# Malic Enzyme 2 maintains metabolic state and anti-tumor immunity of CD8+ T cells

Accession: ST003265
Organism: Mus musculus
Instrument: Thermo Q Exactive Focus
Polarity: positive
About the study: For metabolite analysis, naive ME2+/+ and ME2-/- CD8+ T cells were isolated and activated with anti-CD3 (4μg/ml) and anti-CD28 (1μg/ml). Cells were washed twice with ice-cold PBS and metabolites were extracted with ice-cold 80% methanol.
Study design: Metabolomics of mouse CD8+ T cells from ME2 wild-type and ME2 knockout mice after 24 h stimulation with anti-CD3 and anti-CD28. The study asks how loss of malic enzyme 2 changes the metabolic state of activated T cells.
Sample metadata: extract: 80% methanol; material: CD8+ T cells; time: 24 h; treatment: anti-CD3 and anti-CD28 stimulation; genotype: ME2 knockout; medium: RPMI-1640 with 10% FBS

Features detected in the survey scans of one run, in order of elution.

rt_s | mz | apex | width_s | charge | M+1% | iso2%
798 | 310.095 | 1.8e5 | 38 | - | - | -
798 | 233.059 | 1.5e5 | 35 | - | - | -
798 | 113.107 | 1.3e5 | 36 | - | - | -
798 | 391.008 | 1.1e5 | 27 | - | - | -
799 | 529.056 | 2.4e5 | 25 | - | - | -
799 | 551.038 | 2.1e5 | 19 | - | - | -
799 | 254.975 | 1.2e5 | 36 | - | - | -
799 | 231.097 | 1.2e5 | 5 | - | - | -
800 | 331.076 | 4.7e5 | 37 | - | - | -
800 | 369.026 | 2.6e5 | 30 | - | - | -
800 | 355.010 | 1.6e5 | 15 | - | - | -
800 | 333.028 | 1.3e5 | 23 | - | - | -
800 | 337.143 | 1.2e5 | 73 | - | - | -
800 | 446.135 | 1.2e5 | 34 | - | - | -
801 | 110.027 | 1.8e6 | 8 | - | - | -
801 | 359.124 | 3.8e5 | 59 | - | - | -
801 | 92.016 | 2.0e5 | 9 | - | - | -
801 | 375.040 | 1.6e5 | 33 | - | - | -
801 | 329.316 | 1.3e5 | 43 | - | - | -
801 | 153.991 | 1.2e5 | 8 | - | - | -
803 | 178.009 | 8.3e5 | 38 | - | - | -
803 | 199.990 | 3.4e5 | 38 | - | - | -
803 | 245.150 | 1.5e5 | 10 | - | - | -
804 | 147.076 | 1.3e6 | 21 | - | - | -
804 | 169.058 | 8.0e5 | 17 | - | - | -
804 | 347.044 | 2.2e5 | 32 | - | - | -
805 | 106.086 | 2.2e6 | 5 | - | - | -
805 | 720.073 | 1.1e5 | 18 | - | - | -
807 | 247.140 | 1.7e5 | 6 | - | - | -
808 | 72.081 | 1.4e6 | 23 | - | - | -
808 | 85.076 | 2.3e5 | 77 | - | - | -
808 | 515.073 | 1.7e5 | 25 | - | - | -
808 | 170.021 | 1.7e5 | 24 | - | - | -
809 | 158.165 | 1.8e6 | 65 | - | - | -
809 | 127.098 | 7.4e5 | 28 | - | - | -
809 | 133.069 | 5.2e5 | 13 | - | - | -
809 | 154.047 | 4.5e5 | 13 | - | - | -
809 | 176.029 | 2.5e5 | 11 | - | - | -
809 | 188.023 | 2.0e5 | 10 | - | - | -
809 | 309.089 | 1.7e5 | 21 | - | - | -
809 | 341.027 | 1.6e5 | 32 | - | - | -
809 | 125.071 | 1.1e5 | 82 | - | - | -
810 | 84.044 | 1.2e6 | 14 | - | - | -
810 | 86.060 | 1.0e6 | 20 | - | - | -
810 | 170.033 | 7.1e5 | 7 | - | - | -
810 | 227.034 | 3.7e5 | 44 | - | - | -
810 | 155.129 | 3.5e5 | 24 | - | - | -
810 | 230.034 | 3.2e5 | 13 | - | - | -
810 | 537.055 | 1.4e5 | 35 | - | - | -
810 | 249.016 | 1.3e5 | 23 | - | - | -
810 | 301.285 | 1.1e5 | 34 | - | - | -
812 | 133.080 | 2.1e6 | 7 | 1 | 9 | -
812 | 154.059 | 9.3e5 | 7 | - | - | -
812 | 310.087 | 7.4e5 | 37 | - | - | -
812 | 263.146 | 4.8e5 | 5 | - | - | -
812 | 136.048 | 4.5e5 | 7 | - | - | -
812 | 133.074 | 4.2e5 | 7 | - | - | -
812 | 149.064 | 3.9e5 | 40 | - | - | -
812 | 132.080 | 3.5e5 | 6 | - | - | -
812 | 114.066 | 2.4e5 | 11 | - | - | -
812 | 83.060 | 2.3e5 | 111 | - | - | -
812 | 176.041 | 2.1e5 | 7 | - | - | -
812 | 368.028 | 1.4e5 | 37 | - | - | -
812 | 114.055 | 1.4e5 | 13 | - | - | -
812 | 355.042 | 1.2e5 | 15 | - | - | -
812 | 215.066 | 1.1e5 | 5 | - | - | -
813 | 132.102 | 1.8e6 | 8 | - | - | -
813 | 120.065 | 1.6e6 | 10 | - | - | -
813 | 132.073 | 3.6e5 | 6 | - | - | -
813 | 179.048 | 2.8e5 | 37 | - | - | -
813 | 178.993 | 1.8e5 | 32 | - | - | -
813 | 139.123 | 1.6e5 | 38 | - | - | -
813 | 559.036 | 1.6e5 | 21 | - | - | -
813 | 308.080 | 1.4e5 | 24 | - | - | -
814 | 88.076 | 1.1e6 | 20 | - | - | -
814 | 332.069 | 2.3e5 | 35 | - | - | -
814 | 75.100 | 2.3e5 | 77 | - | - | -
814 | 493.091 | 1.4e5 | 18 | - | - | -
814 | 214.090 | 1.2e5 | 19 | - | - | -
814 | 160.045 | 1.1e5 | 15 | - | - | -
815 | 158.165 | 1.8e6 | 10 | - | - | -
815 | 170.042 | 2.1e5 | 38 | - | - | -
815 | 107.090 | 1.3e5 | 16 | - | - | -
815 | 311.090 | 1.1e5 | 27 | - | - | -
815 | 199.169 | 1.1e5 | 10 | - | - | -
815 | 184.003 | 1.0e5 | 8 | - | - | -
817 | 147.076 | 2.0e6 | 14 | - | - | -
817 | 120.065 | 1.6e6 | 10 | - | - | -
817 | 171.149 | 1.0e6 | 14 | - | - | -
817 | 102.055 | 7.5e5 | 25 | - | - | -
817 | 164.029 | 3.0e5 | 10 | - | - | -
817 | 346.047 | 2.8e5 | 32 | - | - | -
817 | 217.107 | 2.1e5 | 14 | - | - | -
817 | 659.140 | 1.9e5 | 30 | - | - | -
817 | 177.025 | 1.3e5 | 16 | - | - | -
817 | 184.181 | 1.0e5 | 11 | - | - | -
818 | 203.139 | 7.9e5 | 8 | - | - | -
818 | 74.060 | 6.1e5 | 25 | - | - | -
818 | 333.086 | 4.4e5 | 28 | - | - | -
818 | 185.021 | 1.7e5 | 32 | - | - | -
818 | 118.061 | 1.6e5 | 5 | - | - | -
818 | 197.090 | 1.4e5 | 5 | - | - | -
818 | 135.048 | 1.4e5 | 18 | - | - | -
818 | 287.222 | 1.2e5 | 33 | - | - | -
818 | 501.057 | 1.2e5 | 32 | - | - | -
818 | 175.108 | 1.1e5 | 12 | - | - | -
819 | 102.091 | 1.5e6 | 6 | - | - | -
819 | 124.024 | 9.3e5 | 65 | - | - | -
819 | 184.094 | 8.5e5 | 8 | - | - | -
819 | 85.028 | 7.7e5 | 8 | - | - | -
819 | 141.005 | 7.6e5 | 55 | - | - | -
819 | 346.038 | 4.9e5 | 37 | - | - | -
819 | 199.039 | 3.9e5 | 33 | - | - | -
819 | 218.033 | 3.7e5 | 44 | - | - | -
819 | 112.978 | 2.8e5 | 33 | - | - | -
819 | 89.071 | 1.7e5 | 168 | - | - | -
819 | 237.944 | 1.7e5 | 28 | - | - | -
819 | 98.096 | 1.3e5 | 91 | - | - | -
819 | 141.998 | 1.1e5 | 22 | - | - | -
820 | 213.018 | 2.3e5 | 22 | - | - | -
820 | 523.039 | 2.2e5 | 15 | - | - | -
820 | 143.036 | 2.0e5 | 51 | - | - | -
820 | 182.092 | 1.6e5 | 8 | - | - | -
820 | 147.096 | 1.1e5 | 6 | - | - | -
822 | 146.092 | 1.2e6 | 8 | - | - | -
822 | 187.945 | 2.8e5 | 56 | - | - | -
822 | 368.020 | 2.6e5 | 38 | - | - | -
822 | 139.018 | 2.0e5 | 34 | - | - | -
822 | 125.025 | 1.6e5 | 33 | - | - | -
822 | 301.285 | 1.2e5 | 6 | - | - | -
822 | 235.000 | 1.1e5 | 15 | - | - | -
823 | 98.975 | 2.1e6 | 30 | - | - | -
823 | 182.032 | 4.1e5 | 60 | - | - | -
823 | 188.035 | 2.6e5 | 10 | - | - | -
823 | 100.076 | 2.1e5 | 19 | - | - | -
823 | 375.098 | 1.9e5 | 53 | - | - | -
823 | 129.139 | 1.7e5 | 35 | - | - | -
823 | 183.061 | 1.6e5 | 20 | - | - | -
823 | 375.322 | 1.6e5 | 15 | - | - | -
823 | 363.009 | 1.6e5 | 29 | - | - | -
823 | 75.055 | 1.6e5 | 18 | - | - | -
823 | 380.148 | 1.5e5 | 6 | - | - | -
824 | 158.165 | 2.1e6 | 12 | - | - | -
824 | 146.165 | 1.1e6 | 41 | 1 | 8 | -
824 | 143.995 | 4.0e5 | 45 | - | - | -
824 | 138.968 | 3.5e5 | 30 | - | - | -
824 | 144.102 | 3.2e5 | 6 | - | - | -
824 | 166.053 | 2.5e5 | 10 | - | - | -
824 | 196.097 | 1.8e5 | 5 | - | - | -
824 | 96.957 | 1.7e5 | 41 | - | - | -
824 | 337.143 | 1.5e5 | 17 | - | - | -
824 | 201.026 | 1.5e5 | 23 | - | - | -
824 | 160.045 | 1.3e5 | 13 | - | - | -
824 | 383.399 | 1.2e5 | 15 | - | - | -
824 | 253.995 | 1.1e5 | 22 | - | - | -
825 | 72.081 | 1.5e6 | 55 | - | - | -
825 | 142.035 | 1.3e6 | 22 | - | - | -
825 | 184.045 | 5.4e5 | 64 | - | - | -
825 | 144.032 | 2.2e5 | 57 | - | - | -
825 | 297.991 | 2.0e5 | 23 | - | - | -
825 | 74.024 | 1.9e5 | 41 | - | - | -
825 | 222.005 | 1.7e5 | 13 | - | - | -
825 | 255.980 | 1.1e5 | 8 | - | - | -
827 | 116.986 | 5.0e5 | 57 | - | - | -
827 | 254.975 | 1.8e5 | 12 | - | - | -
827 | 340.043 | 1.6e5 | 18 | - | - | -
827 | 264.155 | 1.4e5 | 9 | - | - | -
827 | 288.087 | 1.4e5 | 12 | - | - | -
828 | 239.001 | 8.0e5 | 19 | - | - | -
828 | 129.066 | 7.9e5 | 8 | - | - | -
828 | 194.102 | 4.8e5 | 14 | - | - | -
828 | 786.165 | 3.2e5 | 5 | - | - | -
828 | 297.022 | 2.5e5 | 19 | - | - | -
828 | 263.038 | 2.3e5 | 20 | - | - | -
828 | 247.024 | 1.6e5 | 7 | - | - | -
828 | 117.066 | 1.5e5 | 5 | - | - | -
828 | 92.071 | 1.3e5 | 13 | - | - | -
828 | 290.988 | 1.3e5 | 9 | - | - | -
828 | 263.146 | 1.3e5 | 12 | - | - | -
828 | 269.006 | 1.2e5 | 8 | - | - | -
828 | 193.971 | 1.1e5 | 12 | - | - | -
828 | 235.982 | 1.1e5 | 8 | - | - | -
828 | 199.169 | 1.1e5 | 13 | - | - | -
829 | 84.044 | 1.6e6 | 12 | - | - | -
829 | 76.039 | 1.3e6 | 9 | - | - | -
829 | 281.048 | 8.6e5 | 15 | - | - | -
829 | 174.007 | 4.8e5 | 8 | - | - | -
829 | 97.991 | 4.1e5 | 98 | - | - | -
829 | 280.092 | 3.9e5 | 14 | - | - | -
829 | 384.089 | 2.4e5 | 6 | - | - | -
829 | 158.030 | 2.2e5 | 8 | - | - | -
829 | 430.161 | 2.2e5 | 23 | - | - | -
829 | 120.003 | 2.2e5 | 7 | - | - | -
829 | 161.024 | 2.0e5 | 8 | - | - | -
829 | 368.042 | 1.9e5 | 12 | - | - | -
829 | 282.037 | 1.7e5 | 8 | - | - | -
829 | 362.025 | 1.5e5 | 12 | - | - | -
829 | 211.000 | 1.4e5 | 7 | - | - | -
829 | 250.993 | 1.4e5 | 7 | - | - | -
829 | 259.190 | 1.3e5 | 131 | - | - | -
829 | 175.119 | 1.2e5 | 9 | - | - | -
829 | 245.175 | 1.1e5 | 14 | - | - | -
831 | 666.132 | 6.8e5 | 6 | - | - | -
831 | 176.092 | 3.1e5 | 8 | - | - | -
831 | 263.074 | 2.5e5 | 9 | - | - | -
831 | 195.989 | 2.5e5 | 8 | - | - | -
831 | 72.044 | 2.2e5 | 6 | - | - | -
831 | 159.016 | 2.0e5 | 51 | - | - | -
831 | 251.070 | 1.9e5 | 6 | - | - | -
831 | 196.918 | 1.9e5 | 29 | - | - | -
831 | 225.016 | 1.6e5 | 9 | - | - | -
831 | 213.022 | 1.3e5 | 10 | - | - | -
831 | 231.029 | 1.3e5 | 14 | - | - | -
831 | 501.199 | 1.2e5 | 13 | - | - | -
831 | 260.055 | 1.2e5 | 6 | - | - | -
832 | 217.129 | 2.3e6 | 6 | 1 | 7 | -
832 | 177.025 | 5.3e5 | 10 | - | - | -
832 | 182.190 | 3.7e5 | 178 | - | - | -
832 | 154.005 | 2.7e5 | 46 | - | - | -
832 | 307.079 | 2.0e5 | 13 | - | - | -
832 | 406.132 | 1.4e5 | 9 | - | - | -
832 | 202.056 | 1.2e5 | 27 | - | - | -
832 | 530.075 | 1.0e5 | 6 | - | - | -
833 | 200.023 | 2.2e6 | 65 | - | - | -
833 | 155.043 | 7.8e5 | 14 | - | - | -
833 | 365.105 | 6.2e5 | 10 | 1 | 15 | -
833 | 120.102 | 4.7e5 | 73 | - | - | -
833 | 114.091 | 4.7e5 | 140 | - | - | -
833 | 359.091 | 3.6e5 | 6 | - | - | -
833 | 346.060 | 2.5e5 | 15 | - | - | -
833 | 357.008 | 2.4e5 | 5 | - | - | -
833 | 267.026 | 2.1e5 | 14 | - | - | -
833 | 241.049 | 2.1e5 | 5 | - | - | -
833 | 339.059 | 1.8e5 | 6 | - | - | -
833 | 148.097 | 1.5e5 | 12 | - | - | -
834 | 151.048 | 2.1e6 | 9 | - | - | -
834 | 152.032 | 1.9e6 | 10 | 1 | 6 | -
834 | 156.102 | 1.1e6 | 6 | - | - | -
834 | 331.092 | 6.8e5 | 5 | - | - | -
834 | 328.057 | 6.6e5 | 12 | - | - | -
834 | 354.058 | 6.6e5 | 6 | - | - | -
834 | 353.074 | 6.1e5 | 6 | - | - | -
834 | 315.127 | 5.7e5 | 5 | - | - | -
834 | 360.075 | 5.6e5 | 5 | - | - | -
834 | 226.050 | 4.2e5 | 12 | - | - | -
834 | 355.011 | 3.8e5 | 5 | - | - | -
834 | 319.045 | 3.7e5 | 9 | - | - | -
834 | 177.007 | 3.6e5 | 40 | - | - | -
834 | 382.057 | 3.2e5 | 4 | - | - | -
834 | 118.123 | 2.8e5 | 79 | - | - | -
834 | 337.109 | 2.7e5 | 4 | - | - | -
834 | 87.092 | 2.3e5 | 40 | - | - | -
834 | 376.040 | 2.0e5 | 6 | - | - | -
834 | 544.092 | 1.6e5 | 5 | - | - | -
834 | 203.034 | 1.2e5 | 9 | - | - | -
834 | 199.180 | 1.1e5 | 18 | - | - | -
836 | 333.060 | 1.6e6 | 6 | - | - | -
836 | 87.044 | 1.6e6 | 5 | - | - | -
836 | 332.076 | 1.5e6 | 5 | - | - | -
836 | 192.024 | 1.4e6 | 6 | - | - | -
836 | 170.042 | 1.0e6 | 5 | - | - | -
836 | 171.149 | 9.7e5 | 56 | 1 | 12 | -
836 | 320.029 | 9.6e5 | 6 | - | - | -
836 | 179.048 | 8.0e5 | 4 | - | - | -
836 | 101.071 | 7.9e5 | 8 | - | - | -
836 | 178.993 | 6.9e5 | 8 | - | - | -
836 | 245.044 | 6.6e5 | 9 | - | - | -
836 | 355.042 | 6.3e5 | 5 | - | - | -
836 | 150.065 | 6.1e5 | 6 | - | - | -
836 | 514.088 | 5.7e5 | 5 | - | - | -
836 | 536.071 | 4.3e5 | 5 | - | - | -
836 | 217.019 | 4.2e5 | 9 | - | - | -
836 | 131.118 | 4.1e5 | 13 | - | - | -
836 | 204.018 | 4.0e5 | 8 | - | - | -
836 | 288.065 | 3.8e5 | 15 | - | - | -
836 | 345.084 | 3.4e5 | 10 | - | - | -
836 | 317.083 | 3.3e5 | 5 | - | - | -
836 | 498.124 | 3.1e5 | 5 | - | - | -
836 | 290.135 | 3.0e5 | 5 | - | - | -
836 | 316.099 | 2.9e5 | 5 | - | - | -
836 | 130.046 | 2.8e5 | 4 | - | - | -
836 | 349.117 | 2.7e5 | 10 | - | - | -
836 | 90.091 | 2.0e5 | 31 | - | - | -
836 | 139.123 | 1.8e5 | 32 | - | - | -
836 | 254.979 | 1.7e5 | 6 | - | - | -
836 | 175.108 | 1.5e5 | 6 | - | - | -
836 | 89.060 | 1.3e5 | 81 | - | - | -
836 | 744.721 | 1.1e5 | 4 | 1 | 7 | -
836 | 748.041 | 1.1e5 | 4 | - | - | -
837 | 227.034 | 1.7e6 | 6 | - | - | -
837 | 615.175 | 1.6e6 | 4 | - | - | -
837 | 493.091 | 1.5e6 | 5 | - | - | -
837 | 233.059 | 1.2e6 | 6 | - | - | -
837 | 214.002 | 8.1e5 | 8 | - | - | -
837 | 653.121 | 8.0e5 | 5 | - | - | -
837 | 492.107 | 7.8e5 | 6 | - | - | -
837 | 246.028 | 5.9e5 | 6 | - | - | -
837 | 232.997 | 5.2e5 | 8 | - | - | -
837 | 230.051 | 4.4e5 | 6 | - | - | -
837 | 318.061 | 4.2e5 | 8 | - | - | -
837 | 515.072 | 4.2e5 | 5 | - | - | -
837 | 195.123 | 3.3e5 | 190 | - | - | -
837 | 664.116 | 3.3e5 | 20 | - | - | -
837 | 85.028 | 3.2e5 | 5 | - | - | -
837 | 77.023 | 3.0e5 | 5 | - | - | -
837 | 186.007 | 3.0e5 | 5 | - | - | -
837 | 149.057 | 2.7e5 | 5 | - | - | -
837 | 304.051 | 2.2e5 | 5 | - | - | -
837 | 268.010 | 2.1e5 | 6 | - | - | -
837 | 745.056 | 1.7e5 | 2 | - | - | -
837 | 538.162 | 1.5e5 | 43 | - | - | -
837 | 744.388 | 1.2e5 | 3 | 1 | 66 | -
837 | 214.089 | 1.2e5 | 5 | - | - | -
837 | 130.029 | 1.1e5 | 5 | - | - | -
837 | 287.222 | 1.0e5 | 8 | - | - | -
838 | 741.059 | 1.3e5 | 4 | 1 | 27 | -
838 | 309.089 | 1.1e6 | 6 | - | - | -
838 | 279.159 | 8.8e5 | 319 | - | - | -
838 | 390.011 | 7.8e5 | 7 | - | - | -
838 | 207.998 | 7.6e5 | 7 | - | - | -
838 | 167.022 | 7.3e5 | 5 | - | - | -
838 | 291.064 | 6.7e5 | 5 | - | - | -
838 | 207.014 | 6.2e5 | 9 | - | - | -
838 | 76.022 | 5.5e5 | 5 | - | - | -
838 | 162.022 | 5.0e5 | 5 | - | - | -
838 | 810.133 | 4.8e5 | 7 | - | - | -
838 | 158.996 | 4.5e5 | 64 | - | - | -
838 | 186.016 | 3.5e5 | 6 | - | - | -
838 | 245.059 | 3.5e5 | 5 | - | - | -
838 | 290.080 | 3.2e5 | 5 | - | - | -
838 | 370.026 | 3.1e5 | 5 | - | - | -
838 | 344.031 | 2.5e5 | 11 | - | - | -
838 | 364.048 | 2.4e5 | 5 | - | - | -
838 | 348.070 | 1.5e5 | 5 | - | - | -
838 | 381.079 | 1.4e5 | 13 | - | - | -
838 | 163.133 | 1.3e5 | 19 | - | - | -
840 | 405.984 | 1.7e6 | 7 | 1 | 12 | -
840 | 146.117 | 1.3e6 | 5 | - | - | -
840 | 171.017 | 1.1e6 | 8 | - | - | -
840 | 87.055 | 9.8e5 | 12 | - | - | -
840 | 88.039 | 9.0e5 | 5 | - | - | -
840 | 223.972 | 8.9e5 | 5 | - | - | -
840 | 194.966 | 8.7e5 | 7 | - | - | -
840 | 369.032 | 3.7e5 | 5 | - | - | -
840 | 613.159 | 3.1e5 | 8 | - | - | -
840 | 375.098 | 2.7e5 | 5 | - | - | -
840 | 270.953 | 2.2e5 | 5 | - | - | -
840 | 172.144 | 2.2e5 | 65 | - | - | -
840 | 356.017 | 1.6e5 | 5 | - | - | -
840 | 129.102 | 1.5e5 | 33 | - | - | -
840 | 280.162 | 1.4e5 | 8 | - | - | -
841 | 421.958 | 1.6e6 | 7 | - | - | -
841 | 106.050 | 1.5e6 | 9 | - | - | -
841 | 192.998 | 7.5e5 | 7 | - | - | -
841 | 232.922 | 4.2e5 | 8 | - | - | -
841 | 423.956 | 3.8e5 | 7 | - | - | -
841 | 259.190 | 1.2e5 | 15 | - | - | -
842 | 160.901 | 1.4e6 | 4 | - | - | -
842 | 210.940 | 1.3e6 | 14 | - | - | -
842 | 222.988 | 1.2e6 | 8 | - | - | -
842 | 232.013 | 8.7e5 | 10 | - | - | -
842 | 213.018 | 7.2e5 | 8 | - | - | -
842 | 305.029 | 6.2e5 | 7 | - | - | -
842 | 419.889 | 4.9e5 | 8 | - | - | -
842 | 403.915 | 4.0e5 | 6 | - | - | -
842 | 381.933 | 3.3e5 | 7 | - | - | -
842 | 178.009 | 3.3e5 | 8 | - | - | -
842 | 386.957 | 3.3e5 | 6 | - | - | -
842 | 231.029 | 3.2e5 | 10 | - | - | -
842 | 224.986 | 2.1e5 | 6 | - | - | -
842 | 424.913 | 2.1e5 | 6 | - | - | -
842 | 170.092 | 2.1e5 | 6 | - | - | -
842 | 212.938 | 2.0e5 | 11 | - | - | -
842 | 365.959 | 1.8e5 | 6 | - | - | -
842 | 113.107 | 1.7e5 | 21 | - | - | -
842 | 441.871 | 1.7e5 | 7 | - | - | -
842 | 183.061 | 1.6e5 | 6 | - | - | -
842 | 343.969 | 1.5e5 | 6 | - | - | -
842 | 111.092 | 1.5e5 | 15 | - | - | -
842 | 630.907 | 1.3e5 | 6 | - | - | -
844 | 418.905 | 2.4e6 | 7 | 1 | 9 | 26
844 | 208.972 | 1.8e6 | 11 | 1 | 5 | -
844 | 74.024 | 1.5e6 | 8 | - | - | -
844 | 402.931 | 1.2e6 | 7 | - | - | -
844 | 364.976 | 1.1e6 | 7 | - | - | -
844 | 135.048 | 9.3e5 | 10 | - | - | -
844 | 342.985 | 6.5e5 | 6 | - | - | -
844 | 248.896 | 5.7e5 | 23 | - | - | -
844 | 440.887 | 5.6e5 | 8 | - | - | -
844 | 379.966 | 5.0e5 | 7 | - | - | -
844 | 380.941 | 4.3e5 | 7 | - | - | -
844 | 216.035 | 4.3e5 | 7 | - | - | -
844 | 649.837 | 3.4e5 | 6 | - | - | -
844 | 310.908 | 2.8e5 | 8 | - | - | -
844 | 404.930 | 2.7e5 | 7 | - | - | -
844 | 195.981 | 2.7e5 | 8 | - | - | -
844 | 215.964 | 2.5e5 | 8 | - | - | -
844 | 70.029 | 2.5e5 | 10 | - | - | -
844 | 136.049 | 2.2e5 | 8 | - | - | -
844 | 457.845 | 1.9e5 | 7 | - | - | -
